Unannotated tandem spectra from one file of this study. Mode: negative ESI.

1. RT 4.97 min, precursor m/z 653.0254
m/z 653.026;100 / 79.957;32.

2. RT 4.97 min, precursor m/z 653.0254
m/z 653.025;100 / 79.957;12.

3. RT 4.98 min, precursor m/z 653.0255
m/z 653.025;100 / 79.957;12.

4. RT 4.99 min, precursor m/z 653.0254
m/z 653.026;100 / 79.957;12.

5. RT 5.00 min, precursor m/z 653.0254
m/z 653.026;100 / 79.957;34.

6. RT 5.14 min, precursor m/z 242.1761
m/z 242.176;100.

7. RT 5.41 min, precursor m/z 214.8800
m/z 214.880;100.

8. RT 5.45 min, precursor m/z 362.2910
m/z 362.291;100.

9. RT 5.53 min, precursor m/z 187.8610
m/z 187.861;77 / 141.868;100.

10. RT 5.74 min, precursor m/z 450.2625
m/z 450.263;71 / 253.218;100.

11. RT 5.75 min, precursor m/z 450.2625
m/z 450.262;100.

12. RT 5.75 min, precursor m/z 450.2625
m/z 450.263;72 / 253.217;100.

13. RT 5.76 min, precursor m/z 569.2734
m/z 569.273;100.

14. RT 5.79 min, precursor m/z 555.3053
m/z 555.306;56 / 478.293;4 / 202.079;6 / 61.988;100.

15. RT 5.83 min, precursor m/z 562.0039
m/z 562.004;100.

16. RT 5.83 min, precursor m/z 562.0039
m/z 499.008;32 / 61.988;100.

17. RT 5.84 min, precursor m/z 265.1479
m/z 265.148;100.

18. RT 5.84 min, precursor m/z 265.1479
m/z 265.148;100 / 202.079;4 / 96.960;19.

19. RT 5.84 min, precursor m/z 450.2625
m/z 450.263;65 / 253.217;100.

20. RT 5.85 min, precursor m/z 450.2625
m/z 450.262;75 / 253.217;100.

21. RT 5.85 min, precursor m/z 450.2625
m/z 450.263;19 / 253.217;100.

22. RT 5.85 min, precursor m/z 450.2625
m/z 450.262;47 / 253.217;100.

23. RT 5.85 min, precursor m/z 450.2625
m/z 450.263;100.

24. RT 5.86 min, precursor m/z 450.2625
m/z 450.262;42 / 253.217;100.

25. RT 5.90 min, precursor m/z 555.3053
m/z 555.305;100.

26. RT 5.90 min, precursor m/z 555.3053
m/z 555.306;52 / 478.294;5 / 202.079;6 / 61.988;100.

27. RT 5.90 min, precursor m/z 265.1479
m/z 265.148;100.

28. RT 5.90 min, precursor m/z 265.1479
m/z 265.148;75 / 202.079;6 / 96.960;100.

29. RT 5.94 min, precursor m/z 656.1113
m/z 656.111;100.

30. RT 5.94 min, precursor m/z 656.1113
m/z 656.113;100.

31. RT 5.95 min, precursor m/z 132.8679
m/z 132.868;100.

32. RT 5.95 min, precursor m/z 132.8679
m/z 132.868;100 / 115.004;12 / 71.014;10.

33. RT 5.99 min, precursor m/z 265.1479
m/z 265.148;100 / 202.079;4 / 96.960;21.

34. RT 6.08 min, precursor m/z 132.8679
m/z 132.868;100.

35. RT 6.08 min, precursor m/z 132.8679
m/z 132.868;100 / 115.004;9.

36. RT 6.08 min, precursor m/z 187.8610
m/z 187.861;100.

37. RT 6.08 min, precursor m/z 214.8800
m/z 214.880;100 / 212.885;7.

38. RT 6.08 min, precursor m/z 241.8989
m/z 241.899;100 / 239.904;6.

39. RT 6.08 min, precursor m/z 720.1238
m/z 720.125;100.

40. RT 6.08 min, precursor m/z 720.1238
m/z 720.124;100.
